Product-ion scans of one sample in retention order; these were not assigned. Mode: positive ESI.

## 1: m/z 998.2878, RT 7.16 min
mz,intensity
221.0838,1
223.0631,2
266.9986,3
281.0503,9
297.0818,2
341.0169,8
355.0693,25
371.1008,28
415.0362,1
429.0879,21
445.1191,19
503.1060,11
519.1367,4
593.1544,1
725.1595,1
947.2148,1
963.2481,16
998.2833,100

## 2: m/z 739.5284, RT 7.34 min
mz,intensity
445.2057,2
543.1777,3
556.5086,4
568.2077,3
579.5325,32
580.5336,5
581.1873,1
581.5089,1
582.8737,1
583.3867,1
586.2197,13
599.1998,1
604.2152,1
629.2643,3
680.4996,7
715.4661,1
717.9987,2
739.5247,100

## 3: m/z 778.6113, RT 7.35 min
mz,intensity
59.0643,2
579.5296,61
720.5476,35
743.6137,2
778.6030,100

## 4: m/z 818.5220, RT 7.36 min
mz,intensity
445.2025,5
715.4564,16
758.4949,100
818.5179,40

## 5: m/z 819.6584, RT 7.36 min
mz,intensity
446.2130,3
488.2445,2
579.5312,47
716.4606,13
720.5491,37
758.5077,7
759.4991,100

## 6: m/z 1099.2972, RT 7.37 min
mz,intensity
327.2903,1
579.5308,46
580.5392,7
715.4587,1
720.5490,26
721.5594,3
742.5338,1
758.5054,2
762.5852,1
851.4457,2
899.5154,1
1099.2971,100

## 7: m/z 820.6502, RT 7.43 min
mz,intensity
184.0731,12
762.6005,100
820.6534,21

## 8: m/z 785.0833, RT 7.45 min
mz,intensity
146.9821,19
455.2550,3
579.5346,22
580.5370,23
601.5137,55
602.5193,55
725.5073,82
726.5117,100
783.0752,3
785.0821,95

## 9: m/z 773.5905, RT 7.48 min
mz,intensity
184.0724,17
579.5301,3
601.5145,8
725.5060,15
762.5978,100
763.5999,13
773.5879,17

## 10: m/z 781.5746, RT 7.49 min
mz,intensity
357.1827,1
433.2706,2
492.2754,2
492.3452,25
493.3499,2
511.3207,2
579.5334,5
580.5220,1
646.4469,7
646.9391,1
654.2755,2
741.4713,2
762.5917,2
781.5692,100

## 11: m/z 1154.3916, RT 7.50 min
mz,intensity
184.0727,6
725.5142,7
762.5965,91
763.6003,13
764.5900,2
784.5790,100
785.5859,19
1154.3794,50

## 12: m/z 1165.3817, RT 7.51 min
mz,intensity
601.5131,3
725.5054,8
784.5798,100
785.5844,15
1165.3760,66

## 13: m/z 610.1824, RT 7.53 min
mz,intensity
59.0642,1
73.0477,1
147.0665,2
221.0844,8
266.9985,7
281.0508,8
283.2581,1
326.9689,2
341.0135,1
355.0700,41
371.0969,2
400.9818,4
415.0404,3
489.0485,1
577.1219,2
593.1447,1
610.1829,100

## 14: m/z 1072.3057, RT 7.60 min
mz,intensity
221.0840,1
223.0633,1
266.9985,2
281.0513,5
297.0817,1
341.0182,5
355.0699,18
371.1013,18
415.0366,1
429.0889,13
445.1198,14
503.1075,6
519.1381,2
577.1256,2
815.2101,1
1021.2381,1
1037.2694,13
1072.3047,100

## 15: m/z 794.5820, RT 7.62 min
mz,intensity
132.1062,1
132.1385,43
416.9512,2
608.5651,4
609.5596,3
699.2664,3
699.2869,3
758.4998,3
794.5822,100

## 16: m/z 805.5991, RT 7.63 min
mz,intensity
142.1389,3
143.1227,5
143.1545,100
413.2616,4
413.2842,4
414.2646,9
415.2749,4
581.5481,2
601.5175,8
743.4023,3
743.4597,6
745.4743,3
745.5042,6
745.5247,8
752.4559,2
768.6147,4
805.5997,60

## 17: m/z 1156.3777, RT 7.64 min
mz,intensity
100.1132,2
101.1096,4
762.5812,2
763.6339,8
784.5657,14
784.5947,20
785.5824,33
1112.5643,1
1124.8004,1
1136.4204,3
1156.3915,100

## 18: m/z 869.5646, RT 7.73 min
mz,intensity
579.5322,4
601.5173,5
725.5076,10
784.5797,72
825.5912,2
869.5542,100

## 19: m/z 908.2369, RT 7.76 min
mz,intensity
207.0332,1
223.0620,2
266.9998,2
281.0497,5
297.0833,2
341.0181,6
355.0699,18
371.1023,22
415.0403,1
429.0884,9
445.1204,15
447.0945,1
503.1069,1
519.1402,3
521.1145,1
848.5338,1
908.2366,100

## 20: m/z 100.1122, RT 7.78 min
mz,intensity
53.0401,2
53.0580,2
55.0577,89
58.0667,4
59.0640,2
83.0870,60
100.1136,100

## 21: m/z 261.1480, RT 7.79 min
mz,intensity
59.0589,11
98.9756,100
99.9772,21
139.9982,38
141.0079,25
158.9953,62
159.0252,44
159.9926,8
160.0008,26
200.0281,9
200.9304,14
201.0175,34
201.0309,7
201.0565,14
218.9482,19
226.1822,7
244.1579,15
244.1949,20

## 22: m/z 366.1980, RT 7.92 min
mz,intensity
84.0812,2
88.1132,52
139.0103,4
149.0208,2
201.0455,14
223.0991,3
255.1532,2
279.0933,100
331.2484,3
331.2780,3
331.9560,2
349.2940,4
366.2009,44

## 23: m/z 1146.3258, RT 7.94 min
mz,intensity
221.0824,1
266.9985,2
281.0507,5
297.0822,1
341.0167,5
355.0697,18
371.1010,17
415.0362,1
429.0882,15
445.1196,13
503.1064,6
519.1379,3
577.1261,1
651.1447,1
741.1968,1
1095.2531,1
1111.2866,16
1146.3220,100

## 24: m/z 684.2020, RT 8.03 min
mz,intensity
147.0663,1
207.0315,2
221.0842,4
267.0002,2
281.0532,3
295.0990,1
324.9916,1
341.0168,14
355.0698,10
400.9846,2
415.0345,1
429.0890,24
445.1231,1
474.9998,1
489.0607,1
684.2003,100

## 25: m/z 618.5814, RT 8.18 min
mz,intensity
88.0770,38
88.1129,100
577.3413,12
583.4363,5

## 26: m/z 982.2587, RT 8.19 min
mz,intensity
223.0630,1
266.9962,2
281.0505,4
297.0822,2
341.0149,5
355.0699,15
371.1004,19
415.0362,1
429.0878,8
445.1185,13
503.1116,2
519.1392,3
521.1213,1
593.1686,1
982.2549,100

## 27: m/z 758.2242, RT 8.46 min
mz,intensity
147.0652,2
207.0318,1
221.0837,4
266.9979,1
281.0505,17
295.1026,1
326.9662,1
341.0175,7
355.0692,5
415.0357,5
429.0877,9
475.0036,1
503.1059,14
741.1909,1
758.2200,100

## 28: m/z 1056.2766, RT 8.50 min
mz,intensity
223.0629,1
266.9985,1
281.0491,3
297.0828,1
341.0175,4
355.0691,14
371.1006,19
429.0868,8
445.1188,12
503.1066,2
519.1371,3
1056.2715,100

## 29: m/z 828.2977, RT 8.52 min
mz,intensity
88.0771,1
88.1133,34
243.0728,4
351.1437,2
352.1492,2
748.8060,3
765.5174,3
768.0950,1
811.6776,1
828.2999,100

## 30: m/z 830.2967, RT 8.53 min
mz,intensity
88.1131,38
414.9771,9
471.0572,12
743.4741,6
770.0462,6
770.4701,9
789.3810,16
830.3016,100

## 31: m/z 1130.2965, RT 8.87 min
mz,intensity
223.0645,1
266.9985,1
281.0500,2
297.0808,1
341.0166,3
355.0686,10
371.1003,15
429.0879,7
445.1178,10
503.1049,2
519.1362,2
1130.2903,100

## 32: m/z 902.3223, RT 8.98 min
mz,intensity
88.1120,20
489.0554,3
632.2509,2
721.4773,2
738.4186,5
738.4567,2
744.4579,4
784.5869,12
784.6138,3
786.6256,3
842.2247,3
842.3803,5
842.4254,3
842.6712,3
864.3932,3
866.5420,4
872.0621,3
902.3121,100

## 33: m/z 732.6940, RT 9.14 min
mz,intensity
88.1130,14
133.0860,1
547.3316,5
715.5173,1
732.6967,100

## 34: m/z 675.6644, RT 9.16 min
mz,intensity
360.3513,31
640.6257,100
658.6375,4
675.6638,12

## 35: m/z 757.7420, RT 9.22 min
mz,intensity
83.0868,1
100.1134,27
337.2416,5
338.2444,4
398.2910,1
696.5837,1
697.5882,14
757.7435,100

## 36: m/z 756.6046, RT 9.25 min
mz,intensity
100.1131,1
337.2403,17
397.2923,2
416.3091,1
636.5281,1
696.5826,34
756.6034,100

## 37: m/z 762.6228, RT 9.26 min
mz,intensity
184.0726,26
680.6194,100
702.5997,5

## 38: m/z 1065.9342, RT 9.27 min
mz,intensity
149.0222,15
167.0331,3
261.1454,3
279.1613,6
360.3499,3
391.2837,100
392.2894,3
408.3062,5
640.6263,72
640.6717,2
658.6356,8
675.6646,31
1006.4887,2
1065.9402,36

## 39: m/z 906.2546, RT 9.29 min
mz,intensity
147.0647,1
207.0315,1
221.0833,3
266.9985,1
281.0509,4
295.1039,1
341.0173,4
355.0692,12
369.1220,1
400.9858,1
415.0361,1
429.0876,18
503.1084,2
577.1296,1
651.1439,1
889.2316,1
906.2576,100

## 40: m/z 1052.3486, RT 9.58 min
mz,intensity
88.1138,20
89.1082,1
89.1171,3
355.0612,1
939.5491,2
948.3737,2
1016.4195,2
1052.3511,100

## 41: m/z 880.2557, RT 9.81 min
mz,intensity
223.0644,7
266.9994,5
281.0511,15
297.0811,6
341.0183,10
355.0697,31
356.0695,17
357.0681,16
371.1011,30
372.1028,17
373.0992,13
429.0884,12
430.0890,7
431.0871,7
445.1193,13
446.1181,7
447.1199,7
880.2509,100

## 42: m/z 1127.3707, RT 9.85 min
mz,intensity
88.1130,20
89.1144,2
984.8090,1
987.5992,2
1031.3666,1
1044.5055,1
1046.4679,2
1058.5035,1
1065.3658,7
1065.4493,2
1067.3500,1
1074.5531,1
1091.5581,3
1127.3771,100

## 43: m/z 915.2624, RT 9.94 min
mz,intensity
207.0329,4
221.0828,3
223.0645,9
266.9999,10
281.0511,26
297.0833,9
341.0178,22
355.0698,74
356.0698,6
371.1016,69
372.1012,6
429.0874,35
430.0881,3
445.1194,35
446.1219,5
503.1085,10
519.1364,5
915.2659,100

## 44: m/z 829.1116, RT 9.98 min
mz,intensity
88.1133,21
577.8512,3
659.9287,3
742.0056,45
829.1120,100

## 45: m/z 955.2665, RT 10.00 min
mz,intensity
281.0500,10
341.0172,8
355.0710,22
356.0687,14
357.0681,14
358.0670,5
371.1004,21
372.1027,13
373.0997,14
374.0964,6
429.0869,10
430.0838,7
431.0858,7
445.1176,9
446.1208,7
447.1173,9
448.1180,5
955.2698,100

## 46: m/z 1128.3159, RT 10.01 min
mz,intensity
207.0315,1
221.0838,3
281.0500,4
295.1026,2
341.0163,2
355.0689,11
369.1216,1
415.0358,1
429.0874,12
503.1062,4
577.1257,1
651.1439,1
1111.2822,3
1128.3102,100

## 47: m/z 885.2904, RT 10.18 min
mz,intensity
579.8229,3
580.8284,38
581.8349,22
582.8375,2
611.8792,2
612.8845,20
613.8911,10
614.8942,1
885.2877,100

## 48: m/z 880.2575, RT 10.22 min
mz,intensity
575.7974,12
576.7983,13
577.8098,12
578.8112,10
579.8187,6
580.8251,3
581.8306,2
607.8515,5
608.8608,7
609.8658,7
610.8729,4
611.8826,2
612.8820,1
761.4949,2
773.5422,2
791.5587,2
820.4360,2
880.2554,100

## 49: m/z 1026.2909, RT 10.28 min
mz,intensity
223.0626,4
266.9980,6
281.0502,14
297.0822,4
341.0157,16
355.0692,42
356.0723,4
371.1001,48
372.1008,4
415.0348,3
429.0885,23
445.1183,28
446.1211,3
503.1084,7
519.1343,5
907.2800,4
1009.7293,3
1026.2921,100

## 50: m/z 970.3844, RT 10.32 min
mz,intensity
88.1131,9
593.2614,4
621.2930,11
761.4987,5
791.5527,4
821.5906,1
845.5443,36
863.5538,3
875.5937,13
887.6215,3
893.6203,3
905.6368,15
935.6833,17
970.3854,100

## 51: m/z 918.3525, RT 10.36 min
mz,intensity
611.8968,2
612.8845,23
613.8894,82
614.8979,23
615.8943,2
915.4081,2
918.3486,100

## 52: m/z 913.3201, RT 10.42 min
mz,intensity
607.8550,4
608.8608,36
609.8674,41
610.8734,34
611.8795,24
612.8858,15
613.8911,7
614.8966,1
913.3204,100

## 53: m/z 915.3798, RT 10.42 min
mz,intensity
609.8676,14
610.8726,95
611.8789,100
612.8849,74
613.8923,33
614.8967,5

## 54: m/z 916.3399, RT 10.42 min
mz,intensity
610.8741,11
611.8786,67
612.8850,63
613.8914,35
614.8952,5
916.3375,100

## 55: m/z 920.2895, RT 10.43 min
mz,intensity
612.8841,2
613.8927,35
614.8957,87
615.8984,100
616.9017,5

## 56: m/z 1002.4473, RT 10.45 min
mz,intensity
100.1130,2
101.1110,1
102.1289,10
103.0884,1
103.1330,1
613.8895,1
917.2735,2
920.2921,13
943.8027,1
1002.4415,100

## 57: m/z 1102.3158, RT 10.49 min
mz,intensity
266.9999,2
281.0515,5
282.0515,2
341.0181,5
355.0701,15
356.0707,7
357.0682,5
371.1021,17
372.1027,8
373.0978,5
429.0889,9
430.0895,5
431.0858,3
445.1208,9
446.1209,5
447.1199,4
504.1116,2
1102.3104,100

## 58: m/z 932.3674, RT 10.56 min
mz,intensity
100.1138,1
610.8542,1
610.8761,1
611.8821,10
612.8721,6
612.9059,3
613.8898,4
627.9084,25
628.9172,18
629.9136,9
849.2435,1
883.8618,1
914.7481,1
914.8834,2
915.7579,1
932.3702,100

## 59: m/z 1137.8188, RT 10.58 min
mz,intensity
207.0205,2
221.0901,2
267.0013,3
281.0484,7
297.0826,4
341.0192,5
342.0219,4
355.0682,29
356.0650,8
371.1005,33
372.1053,6
429.0894,17
430.0870,6
445.1146,20
446.1314,2
503.1081,6
1077.6263,3
1137.8197,100

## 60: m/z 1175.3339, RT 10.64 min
mz,intensity
266.9967,3
281.0520,7
341.0170,6
342.0141,2
355.0692,20
356.0719,5
357.0637,3
371.1010,23
372.1013,6
373.1003,2
429.0894,12
430.0906,4
431.0818,2
445.1189,14
446.1223,5
503.1077,3
519.1370,3
1175.3264,100

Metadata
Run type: standard
Method: positive mode
Material: lipid standards
Data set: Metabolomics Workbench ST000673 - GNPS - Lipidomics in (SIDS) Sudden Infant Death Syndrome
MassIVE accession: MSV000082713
